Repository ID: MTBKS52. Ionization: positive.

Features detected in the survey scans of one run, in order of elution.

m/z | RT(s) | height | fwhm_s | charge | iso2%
787.201 | 293 | 1.3e1 | 3 | - | -
794.167 | 293 | 5.8e1 | 4 | - | -
773.766 | 293 | 5.3e1 | 5 | - | -
413.072 | 293 | 2.4e1 | 4 | - | -
770.719 | 293 | 2.2e1 | 6 | - | -
577.152 | 295 | 5.2e1 | 3 | - | -
385.124 | 295 | 5.1e1 | 4 | - | -
677.174 | 296 | 2.6e1 | 5 | - | -
156.963 | 296 | 1.3e1 | 4 | - | -
207.064 | 297 | 5.8e1 | 4 | - | -
128.952 | 297 | 4.8e1 | 9 | - | -
433.075 | 297 | 2.6e1 | 3 | - | -
100.510 | 297 | 1.3e1 | 5 | - | -
110.019 | 297 | 1.2e1 | 4 | - | -
219.097 | 297 | 1.0e1 | 5 | - | -
273.163 | 298 | 2.2e1 | 3 | - | -
112.957 | 298 | 1.6e1 | 8 | - | -
169.974 | 298 | 1.1e1 | 5 | - | -
401.149 | 299 | 1.5e1 | 6 | - | -
110.013 | 300 | 1.0e1 | 4 | - | -
141.957 | 301 | 3.5e1 | 33 | - | -
624.280 | 301 | 2.2e1 | 5 | - | -
802.235 | 301 | 1.0e1 | 4 | - | -
159.964 | 301 | 1.1e1 | 5 | - | -
510.226 | 302 | 3.1e1 | 3 | - | -
565.140 | 302 | 8.7e0 | 5 | - | -
524.233 | 302 | 7.1e0 | 3 | - | -
638.179 | 303 | 2.1e1 | 4 | - | -
154.994 | 303 | 8.0e0 | 3 | - | -
609.166 | 304 | 5.8e1 | 4 | - | -
171.990 | 304 | 1.2e1 | 3 | - | -
158.000 | 305 | 2.0e1 | 6 | - | -
596.170 | 305 | 1.4e1 | 6 | - | -
509.111 | 306 | 3.4e1 | 3 | - | -
115.963 | 306 | 1.3e1 | 6 | - | -
171.989 | 308 | 1.2e1 | 6 | - | -
143.959 | 308 | 1.1e1 | 7 | - | -
802.232 | 310 | 3.0e1 | 4 | - | -
145.924 | 310 | 1.7e1 | 7 | - | -
594.266 | 310 | 3.0e1 | 4 | - | -
799.156 | 311 | 5.2e1 | 3 | - | -
639.171 | 311 | 2.9e1 | 4 | - | -
186.956 | 312 | 4.5e1 | 20 | - | -
112.016 | 312 | 2.1e1 | 9 | - | -
607.155 | 312 | 2.0e1 | 2 | - | -
112.956 | 312 | 1.4e1 | 4 | - | -
169.979 | 313 | 1.2e1 | 6 | - | -
157.997 | 313 | 1.5e1 | 6 | - | -
477.285 | 313 | 1.2e1 | 5 | - | -
209.150 | 314 | 1.8e1 | 2 | - | -
110.017 | 314 | 1.7e1 | 10 | - | -
105.035 | 314 | 1.6e1 | 3 | - | -
126.960 | 315 | 1.0e1 | 4 | - | -
289.007 | 315 | 1.2e1 | 4 | - | -
401.162 | 316 | 1.8e1 | 3 | - | -
100.507 | 316 | 1.2e1 | 5 | - | -
102.019 | 317 | 1.0e1 | 4 | - | -
154.983 | 317 | 9.1e0 | 6 | - | -
748.264 | 318 | 9.1e0 | 4 | - | -
590.075 | 318 | 3.4e1 | 3 | - | -
771.229 | 318 | 2.7e1 | 4 | - | -
1531.305 | 318 | 2.5e1 | 3 | - | -
592.056 | 319 | 5.5e1 | 4 | - | -
596.101 | 320 | 7.9e0 | 4 | - | -
117.937 | 320 | 1.1e1 | 3 | - | -
845.208 | 321 | 4.4e1 | 4 | - | -
191.144 | 321 | 1.5e1 | 4 | - | -
393.191 | 322 | 3.1e1 | 3 | - | -
114.971 | 322 | 1.4e1 | 4 | - | -
149.133 | 322 | 1.4e1 | 4 | - | -
145.931 | 323 | 1.9e1 | 5 | - | -
169.976 | 323 | 1.6e1 | 6 | - | -
139.988 | 324 | 1.1e1 | 4 | - | -
186.956 | 325 | 4.9e1 | 11 | - | -
835.262 | 325 | 2.3e1 | 3 | - | -
112.015 | 325 | 2.7e1 | 17 | - | -
520.225 | 325 | 2.5e1 | 5 | - | -
114.965 | 326 | 1.2e1 | 4 | - | -
111.519 | 326 | 8.1e0 | 7 | - | -
126.957 | 326 | 8.1e0 | 6 | - | -
209.077 | 327 | 1.0e1 | 5 | - | -
100.506 | 328 | 1.6e1 | 9 | - | -
112.955 | 328 | 2.0e1 | 5 | - | -
139.021 | 328 | 8.8e0 | 5 | - | -
659.192 | 329 | 4.5e1 | 3 | 1 | -
171.991 | 329 | 1.2e1 | 11 | - | -
158.006 | 329 | 1.2e1 | 5 | - | -
141.959 | 330 | 3.8e1 | 7 | - | -
744.216 | 331 | 3.4e1 | 3 | - | -
331.083 | 331 | 3.5e1 | 4 | - | -
156.971 | 331 | 1.5e1 | 4 | - | -
141.956 | 332 | 4.2e1 | 6 | - | -
754.242 | 332 | 5.7e1 | 4 | - | -
771.207 | 332 | 2.0e1 | 5 | - | -
110.014 | 332 | 1.5e1 | 12 | - | -
110.018 | 333 | 1.8e1 | 20 | - | -
145.932 | 333 | 1.4e1 | 6 | - | -
759.206 | 333 | 4.8e1 | 5 | - | -
823.200 | 333 | 9.1e0 | 3 | - | -
169.973 | 334 | 1.4e1 | 4 | - | -
112.958 | 334 | 1.0e1 | 4 | - | -
117.954 | 334 | 9.1e0 | 2 | - | -
128.951 | 334 | 6.1e1 | 49 | - | -
802.210 | 335 | 2.1e1 | 3 | - | -
158.004 | 335 | 1.6e1 | 4 | - | -
126.955 | 336 | 9.1e0 | 4 | - | -
182.966 | 337 | 9.1e0 | 6 | - | -
169.978 | 337 | 1.6e1 | 4 | - | -
112.955 | 338 | 2.0e1 | 5 | - | -
149.956 | 338 | 1.0e1 | 6 | - | -
115.965 | 338 | 2.3e1 | 28 | - | -
186.956 | 339 | 4.6e1 | 9 | - | -
803.213 | 340 | 2.5e1 | 4 | - | -
100.507 | 340 | 1.8e1 | 9 | - | -
158.001 | 341 | 1.8e1 | 8 | - | -
815.195 | 341 | 8.1e0 | 3 | - | -
139.989 | 342 | 1.3e1 | 6 | - | -
171.990 | 343 | 1.1e1 | 4 | - | -
177.055 | 343 | 8.1e0 | 4 | - | -
186.959 | 344 | 4.9e1 | 6 | - | -
493.128 | 345 | 1.4e1 | 4 | - | -
112.016 | 346 | 2.6e1 | 20 | - | -
771.217 | 346 | 3.5e1 | 5 | - | -
112.960 | 347 | 1.6e1 | 8 | - | -
331.077 | 347 | 3.9e1 | 5 | - | -
141.959 | 347 | 3.8e1 | 18 | - | -
330.074 | 347 | 2.9e1 | 3 | - | -
413.038 | 348 | 3.3e1 | 3 | - | -
169.976 | 349 | 1.6e1 | 9 | - | -
219.094 | 350 | 1.7e1 | 4 | - | -
759.189 | 351 | 1.6e1 | 2 | - | -
110.017 | 352 | 1.6e1 | 10 | - | -
111.515 | 352 | 1.0e1 | 5 | - | -
241.877 | 353 | 9.1e0 | 5 | - | -
111.981 | 354 | 2.3e1 | 14 | - | -
115.966 | 354 | 1.4e1 | 5 | - | -
237.956 | 355 | 5.4e1 | 3 | - | -
169.986 | 356 | 8.1e0 | 3 | - | -
112.956 | 356 | 1.6e1 | 10 | - | -
102.016 | 356 | 1.0e1 | 3 | - | -
145.928 | 357 | 1.6e1 | 3 | - | -
311.125 | 358 | 9.1e0 | 4 | - | -
186.957 | 358 | 6.1e1 | 10 | - | -
141.960 | 358 | 3.5e1 | 5 | - | -
158.003 | 359 | 1.3e1 | 4 | - | -
258.890 | 359 | 1.1e1 | 6 | - | -
139.991 | 359 | 1.0e1 | 8 | - | -
112.014 | 360 | 2.8e1 | 16 | - | -
128.951 | 360 | 5.9e1 | 14 | - | -
114.965 | 361 | 9.2e0 | 7 | - | -
159.966 | 362 | 1.8e1 | 4 | - | -
156.970 | 362 | 1.4e1 | 6 | - | -
111.983 | 363 | 2.3e1 | 14 | - | -
143.963 | 363 | 1.1e1 | 5 | - | -
115.961 | 364 | 1.7e1 | 5 | - | -
156.976 | 364 | 1.3e1 | 5 | - | -
775.201 | 364 | 4.9e1 | 3 | - | -
141.955 | 365 | 3.6e1 | 6 | - | -
659.181 | 365 | 3.1e1 | 5 | - | -
100.503 | 365 | 1.3e1 | 4 | - | -
527.150 | 366 | 1.5e1 | 4 | - | -
671.184 | 367 | 2.8e1 | 5 | - | -
629.130 | 367 | 1.9e1 | 4 | - | -
149.953 | 367 | 1.1e1 | 4 | - | -
117.933 | 368 | 1.6e1 | 4 | - | -
143.957 | 369 | 1.0e1 | 5 | - | -
241.878 | 369 | 9.1e0 | 5 | - | -
110.016 | 371 | 2.4e1 | 16 | - | -
141.959 | 372 | 4.2e1 | 24 | - | -
158.007 | 372 | 1.4e1 | 5 | - | -
171.988 | 373 | 1.0e1 | 6 | - | -
112.958 | 374 | 2.1e1 | 5 | - | -
115.074 | 374 | 9.1e0 | 4 | - | -
557.152 | 375 | 3.6e1 | 4 | - | -
114.965 | 376 | 1.2e1 | 3 | - | -
139.984 | 376 | 1.1e1 | 5 | - | -
111.519 | 377 | 1.3e1 | 7 | - | -
117.935 | 377 | 1.1e1 | 3 | - | -
169.970 | 377 | 1.3e1 | 7 | - | -
689.198 | 378 | 5.7e1 | 3 | 1 | -
331.081 | 379 | 1.7e1 | 2 | - | -
154.989 | 379 | 1.5e1 | 4 | - | -
110.020 | 379 | 1.4e1 | 4 | - | -
241.875 | 379 | 1.0e1 | 4 | - | -
509.151 | 379 | 2.0e1 | 4 | - | -
714.272 | 380 | 1.1e1 | 4 | - | -
111.980 | 381 | 2.4e1 | 5 | - | -
186.959 | 382 | 4.8e1 | 13 | - | -
669.180 | 382 | 2.6e1 | 3 | - | -
142.976 | 382 | 9.1e0 | 7 | - | -
236.943 | 382 | 8.1e0 | 8 | - | -
159.964 | 382 | 1.6e1 | 8 | - | -
457.106 | 383 | 1.4e1 | 2 | - | -
102.014 | 383 | 7.7e0 | 3 | - | -
156.976 | 384 | 1.7e1 | 8 | - | -
139.989 | 384 | 1.2e1 | 4 | - | -
112.963 | 384 | 1.1e1 | 3 | - | -
169.979 | 385 | 1.4e1 | 4 | - | -
874.177 | 385 | 3.0e1 | 4 | - | -
177.055 | 385 | 2.3e1 | 3 | - | -
